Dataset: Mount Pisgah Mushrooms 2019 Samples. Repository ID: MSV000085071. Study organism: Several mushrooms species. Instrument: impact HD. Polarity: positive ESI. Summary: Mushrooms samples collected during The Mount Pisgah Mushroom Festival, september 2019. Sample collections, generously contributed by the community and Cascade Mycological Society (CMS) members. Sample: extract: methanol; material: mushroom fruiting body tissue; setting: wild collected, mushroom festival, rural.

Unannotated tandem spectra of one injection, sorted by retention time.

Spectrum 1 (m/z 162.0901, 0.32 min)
strong (>30%): 84.9977 102.0629 103.0103 116.0432 162.0904
medium (5-30%): 70.0329 74.0279 80.0185 82.0333 83.0195 86.0294 87.0131 98.0314 100.0467 101.0312 102.0254 117.0474
weak (<5%): 68.0167 69.0004 73.9911 84.0129 103.0657 104.0117

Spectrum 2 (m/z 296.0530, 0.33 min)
strong (>30%): 72.0489 104.0424 104.0790 114.0283 116.0433 118.0598 128.0445 130.0620 260.0982
medium (5-30%): 70.0324 84.0506 86.0302 86.0666 87.0136 88.0096 96.9998 98.0312 100.0461 102.0264 107.9934 119.9959 132.0397 132.0755 133.0228 140.0456 144.0413 156.0422 160.0381 174.0535 178.0036 180.0439 230.1224 236.9768 242.0857 262.0758 276.1327

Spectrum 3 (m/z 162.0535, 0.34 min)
strong (>30%): 84.9974 102.0620 103.0103 116.0438
medium (5-30%): 70.0337 74.0284 80.0185 82.0339 86.0288 98.0307 100.0466 102.0263 104.0150
weak (<5%): 69.0020 77.0112 84.0136 84.0502 87.0124 88.0437 91.0230 95.0194 101.0293 103.0659 105.0188 110.0427 117.0467 119.0126 123.0186 156.9524

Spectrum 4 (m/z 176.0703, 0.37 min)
strong (>30%): 70.0325 87.0134 98.0309
medium (5-30%): 69.0012 72.0491 84.0509 86.0293 99.0341 128.0833
weak (<5%): 68.0160 80.0168 110.0705 114.0265 116.0435 130.0638 131.0366

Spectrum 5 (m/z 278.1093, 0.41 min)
strong (>30%): 84.9979 98.0312 117.0277
medium (5-30%): 70.0329 86.0298 86.0658 87.0140 88.0096 98.0671 99.0151 116.0438 128.0811 132.0765 144.0411 144.0780 145.0488 161.0453 162.0531 196.1130 200.0658 212.1093 214.1251 230.1217 242.1220 258.1175
weak (<5%): 99.0343 102.0265 112.0126 116.0802 118.0309 126.0294 140.0461 140.9872 143.0326 231.1250 260.1350

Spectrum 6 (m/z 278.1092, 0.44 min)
strong (>30%): 84.9978 86.0661 98.0311 117.0277 196.1135 214.1252 242.1223
medium (5-30%): 86.0301 87.0136 88.0091 96.0158 98.0676 99.0149 99.0354 102.0269 112.0114 116.0439 116.0799 127.0373 128.0449 128.0812 132.0768 140.0464 144.0415 144.0777 145.0490 152.0829 161.0462 162.0536 174.0906 212.1085 215.1286 230.1215 243.1252 258.1178 260.1331

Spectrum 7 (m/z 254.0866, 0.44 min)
strong (>30%): 123.0179 135.0428 148.0519 208.0778
medium (5-30%): 91.0240 95.0197 107.0212 119.0225 120.0543 121.0383 133.0271 136.0409 146.0360 147.0199 149.0553 165.0326
weak (<5%): 93.0394 103.0259 120.0289 124.0211 131.0236 134.0333 147.0398 151.0516 209.0812

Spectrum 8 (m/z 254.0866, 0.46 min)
strong (>30%): 123.0177 135.0427 148.0518 208.0779
medium (5-30%): 91.0243 95.0199 107.0213 119.0225 120.0540 121.0382 131.0235 133.0267 146.0360 147.0200 149.0554 165.0319
weak (<5%): 93.0402 103.0257 120.0280 124.0213 130.0390 134.0338 136.0444 151.0515 209.0813

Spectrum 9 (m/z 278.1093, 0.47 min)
strong (>30%): 196.1134 214.1252 242.1225
medium (5-30%): 84.9982 86.0660 88.0090 96.0150 98.0309 98.0675 116.0798 117.0274 127.0365 128.0813 132.0763 140.0461 144.0773 145.0490 152.0839 178.1008 215.1290 243.1253 260.1343
weak (<5%): 86.0294 87.0139 99.0157 102.0263 116.0439 128.0453 144.0415 146.0549 158.0581 174.0912 186.0558 197.1163 230.1223 232.1362

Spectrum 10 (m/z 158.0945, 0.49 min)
strong (>30%): 70.0319 98.0679
medium (5-30%): 68.0185 69.0368 83.0424 84.0496 95.0545 109.9912 112.0836 117.0325 128.0417 130.0371 132.0543 158.0948
weak (<5%): 67.0140 71.0366 74.0286 81.0417 82.0317 91.0244 94.0401 96.0508 98.0293 99.0715 110.0452 142.0636 143.0459 156.0772

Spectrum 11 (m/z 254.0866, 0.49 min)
strong (>30%): 123.0178 135.0427 148.0517 208.0778
medium (5-30%): 95.0197 107.0215 119.0223 120.0278 120.0541 121.0381 133.0268 136.0466 146.0362 147.0201 149.0556 151.0513 165.0324
weak (<5%): 91.0248 93.0404 103.0256 124.0210 131.0239 134.0329 209.0806

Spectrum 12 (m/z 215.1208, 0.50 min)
strong (>30%): 70.0321 72.0484 116.0432
medium (5-30%): 117.0461
weak (<5%): 81.0402 84.0120 95.0286 142.0629 143.0648 154.0636

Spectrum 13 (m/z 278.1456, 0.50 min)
strong (>30%): 196.1133 214.1254 242.1223
medium (5-30%): 86.0657 88.0087 96.0151 98.0314 98.0677 120.0536 127.0373 128.0809 132.0765 140.0460 144.0780 145.0495 152.0836 174.0913 178.0999 197.1167 215.1280 243.1247 260.1335
weak (<5%): 69.0011 84.9985 116.0807 117.0274 122.0343 128.0439 136.0392 144.0412 146.0550 150.1031 156.0784 158.0582 158.0940 261.1354

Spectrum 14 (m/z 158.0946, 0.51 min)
strong (>30%): 69.0370 70.0325 98.0672
medium (5-30%): 68.0166 83.0410 84.0483 85.0580 98.9454 102.0273 112.0854 115.0272 130.0394 158.0942
weak (<5%): 71.0346 81.0391 84.0139 85.0000 96.0513 99.0689 101.0672 109.9897 117.0304 122.9504 128.0446 132.0176 132.0605 142.0633

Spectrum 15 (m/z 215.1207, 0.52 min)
strong (>30%): 70.0326 72.0485 116.0433
weak (<5%): 73.0512 98.0320 117.0471 124.0496 142.0617 154.0622

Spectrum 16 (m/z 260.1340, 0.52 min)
strong (>30%): 98.0672 104.0783 124.9733 144.0772 184.0517 214.1254
medium (5-30%): 69.0373 70.0318 84.0132 84.0501 84.9974 86.0664 87.0145 88.0093 96.0140 98.0302 98.9548 128.0451 128.0811 136.0379 140.0464 142.0253 142.0631 144.0412 145.0488 145.0815 152.0836 166.0399 168.0434 196.1139 215.1289 242.1200
weak (<5%): 111.0153 124.0126 158.0584 178.1002

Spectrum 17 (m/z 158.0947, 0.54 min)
strong (>30%): 70.0327 98.0675
medium (5-30%): 69.0372 70.9502 83.0432 95.0193 98.9465 102.0278 112.0831 115.0273 117.0299 128.0444 130.0387 158.0945
weak (<5%): 68.0171 79.0200 84.0468 86.0291 90.0247 96.0520 99.0146 103.0284 109.9877 116.0451 132.0563

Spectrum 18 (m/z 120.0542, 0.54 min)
strong (>30%): 77.0071 91.0250 103.0256 105.0172
medium (5-30%): 95.0205 102.0182 104.0295 118.0382 120.0547
weak (<5%): 73.9834 78.0097 92.0258 96.0253 106.0202

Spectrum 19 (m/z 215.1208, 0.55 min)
strong (>30%): 72.0488 116.0434
medium (5-30%): 70.0318
weak (<5%): 86.0670 98.9452 117.0460 124.0482 128.0449 154.0640

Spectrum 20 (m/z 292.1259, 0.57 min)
strong (>30%): 84.9980 117.0277 144.0780
medium (5-30%): 84.0500 88.0091 98.0677 99.0154 102.0625 130.0606 158.0948 246.1159
weak (<5%): 86.0659 102.0265 103.0104 118.0314 130.0239 144.0419 145.0814 159.0987 204.1052 228.1051

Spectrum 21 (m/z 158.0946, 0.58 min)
strong (>30%): 98.0673 158.0939
medium (5-30%): 68.0173 69.0388 70.0315 81.0398 83.0421 84.0477 99.0698 116.0423 117.0305 130.0389 132.0554
weak (<5%): 74.0293 96.0530 98.9467 102.0263 128.0453 137.0023 140.0312 142.0350

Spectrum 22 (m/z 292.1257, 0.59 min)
strong (>30%): 84.0500 117.0276 130.0605 144.0776
medium (5-30%): 84.9979 88.0086 98.0672 99.0151 102.0628 158.0949 246.1168
weak (<5%): 86.0666 102.0260 103.0107 111.0153 118.0310 120.0544 130.0240 131.0634 145.0811 159.0978 204.1036 228.1053

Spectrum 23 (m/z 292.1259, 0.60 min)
strong (>30%): 84.0501 84.9979 117.0276 130.0609
medium (5-30%): 88.0088 98.0667 99.0151 102.0630 130.0243 144.0773 158.0947 246.1167
weak (<5%): 102.0266 118.0312 120.0537 131.0636 142.0267 159.0991 204.1036 228.1062

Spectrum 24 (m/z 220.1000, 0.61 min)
strong (>30%): 90.0249 95.0197 97.9942 124.0492 142.0618
medium (5-30%): 67.0206 69.9962 72.9961 83.0192 85.0348 86.0670 96.0515 98.9470 103.0473 110.0432 113.0322 125.0516 130.0394 131.0456 132.0193 132.0756 143.0641 156.0785 157.0530 158.0382 166.0637 175.0645 184.0753 202.0873 220.1014
weak (<5%): 100.0112 112.0482 116.0077 132.0541 138.0291 173.1059

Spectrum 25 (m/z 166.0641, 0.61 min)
strong (>30%): 103.0258 120.0542
medium (5-30%): 77.0064 91.0245 93.0406 105.0166 121.0578
weak (<5%): 79.0224 95.0193 104.0296 107.0194 118.0379

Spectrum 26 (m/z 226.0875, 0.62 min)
strong (>30%): 132.0555
medium (5-30%): 79.0219 84.0497 91.0261 98.0296 98.9460 103.0264 105.0422 107.0213 108.0154 116.0433 117.0295 118.0424 119.0484 120.0533 121.0382 127.0071 130.0391 133.0601 178.0684 181.0757
weak (<5%): 83.0306 106.0374 110.0408 113.9971 115.0239 138.0665 148.0497 150.0658 152.9918 153.0693 156.0786 162.0692 175.0985 179.0672 208.1136

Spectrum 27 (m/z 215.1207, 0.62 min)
strong (>30%): 70.0326 72.0487 116.0435
medium (5-30%): 84.0498 86.0657 98.9470 110.0436 130.0385 150.0315 215.1242
weak (<5%): 69.9969 71.0335 81.0382 84.0146 86.0275 92.9664 93.0412 105.0402 112.0114 117.0487 121.0380 123.0199 124.0550 131.0239 138.0318 142.0573 149.0219 149.0460 154.0244 156.0560 167.0124 170.0309 180.0433

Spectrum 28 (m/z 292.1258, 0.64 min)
strong (>30%): 84.0500 84.9979 99.0147 117.0277 130.0606
medium (5-30%): 88.0092 98.0671 102.0627 120.0546 130.0244 131.0644 144.0780 157.0262 158.0949 228.1055 246.1179
weak (<5%): 84.0152 85.0537 86.0275 86.0670 98.0320 98.9469 102.0272 103.0126 103.0645 118.0301 128.0434 131.0441 142.0258 145.0775 152.0327 154.0265 159.0961 173.1058 204.1039

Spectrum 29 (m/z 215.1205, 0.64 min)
strong (>30%): 72.0482 116.0431
medium (5-30%): 70.0324 86.0637 110.0416 144.0775
weak (<5%): 77.0055 82.0345 84.0137 84.0508 84.9972 92.9671 98.0689 98.9477 99.0640 105.0403 111.0011 117.0508 140.0473 150.0293 153.0328 154.0372 156.0518 157.0521 168.0456 203.0657

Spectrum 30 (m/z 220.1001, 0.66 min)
strong (>30%): 95.0198 97.9946 124.0496
medium (5-30%): 67.0204 69.9965 72.0117 84.0503 85.0347 86.0652 90.0245 96.0512 98.9457 103.0252 103.0470 110.0440 113.0325 116.0061 120.0544 130.0391 130.0599 132.0196 142.0612 158.0380 160.0740 184.0760 202.0876
weak (<5%): 69.0385 79.0233 83.0188 88.0087 99.0532 112.0469 125.0523 144.0780 166.0635 220.1007

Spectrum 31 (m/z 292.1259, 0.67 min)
strong (>30%): 84.0502 117.0272 130.0242 130.0604
medium (5-30%): 84.9978 86.0666 98.0311 99.0156 101.0303 102.0623 116.0424 131.0637 144.0768 157.0242 173.1067 246.1174
weak (<5%): 70.0317 71.0158 84.0143 98.9458 102.0252 103.0091 112.0192 118.0355 120.0522 128.0814 131.0435 132.0529 136.0369 145.0253 158.0944 200.1098 228.1026

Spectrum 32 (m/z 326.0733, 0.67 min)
strong (>30%): 326.0732
medium (5-30%): 148.0515 208.0785 282.0785
weak (<5%): 70.0319 84.9989 96.9990 109.0006 110.0429 114.0269 116.0445 119.0189 120.0526 121.0383 129.0765 132.0527 133.0257 135.0424 136.0510 141.0786 145.0214 149.0539 151.0559 156.0483 178.0661 179.0675 190.0627 192.0668 209.0822 213.1029 238.0586 258.0528 264.0687 264.1055 266.0512 292.1023

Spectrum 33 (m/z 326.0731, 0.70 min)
strong (>30%): 326.0727
medium (5-30%): 105.0417 148.0515 158.0946 208.0779 282.0810
weak (<5%): 84.9981 86.0655 98.0674 102.0266 106.0441 110.0426 116.0438 119.0238 120.0528 121.0389 122.0698 127.0098 129.0779 132.0542 135.0451 144.0769 146.0354 149.0540 158.0577 159.0708 159.0998 166.0685 170.0546 178.0570 179.0163 202.0939 204.1026 213.1041 264.0701 266.0486

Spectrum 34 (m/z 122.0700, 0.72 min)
strong (>30%): 77.0068 79.0228 103.0256 105.0166 105.0416
medium (5-30%): 95.0196 104.0290 106.0449
weak (<5%): 78.0101 80.0269 106.0199

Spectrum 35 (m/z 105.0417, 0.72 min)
strong (>30%): 77.0074 95.0197
medium (5-30%): 78.0114 103.0258 105.0413
weak (<5%): 79.0216 102.0157

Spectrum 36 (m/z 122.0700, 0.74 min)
strong (>30%): 77.0069 79.0227 103.0257 105.0164 105.0417
medium (5-30%): 95.0197 104.0301 106.0449
weak (<5%): 78.0104 80.0263 96.0225 102.0181 106.0185

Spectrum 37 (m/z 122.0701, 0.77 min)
strong (>30%): 77.0070 79.0229 103.0260 105.0166 105.0418
medium (5-30%): 78.0107 95.0198 104.0301 106.0451
weak (<5%): 80.0258 106.0201

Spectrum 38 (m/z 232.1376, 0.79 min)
strong (>30%): 84.9980
medium (5-30%): 86.0666 144.0773 173.0596 232.1369
weak (<5%): 84.0494 86.0007 116.0450 117.0277 175.0988

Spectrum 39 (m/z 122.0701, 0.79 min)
strong (>30%): 77.0070 79.0228 103.0255 105.0168 105.0416
medium (5-30%): 78.0104 80.0268 95.0192 104.0305 106.0451
weak (<5%): 106.0182

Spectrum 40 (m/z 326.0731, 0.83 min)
strong (>30%): 182.0714 326.0736
medium (5-30%): 84.9988 88.0097 105.0415 116.0431 117.0279 122.0446 134.0718 213.1059
weak (<5%): 70.0314 86.0664 95.0297 98.9470 99.0155 102.0263 106.0451 108.9990 109.0358 110.0409 112.0575 113.0446 122.0682 127.0104 156.0533 158.0944 162.0375 177.0149 180.0798 183.0736 188.0516 196.1145 214.1108 227.0089 230.0853 282.0790
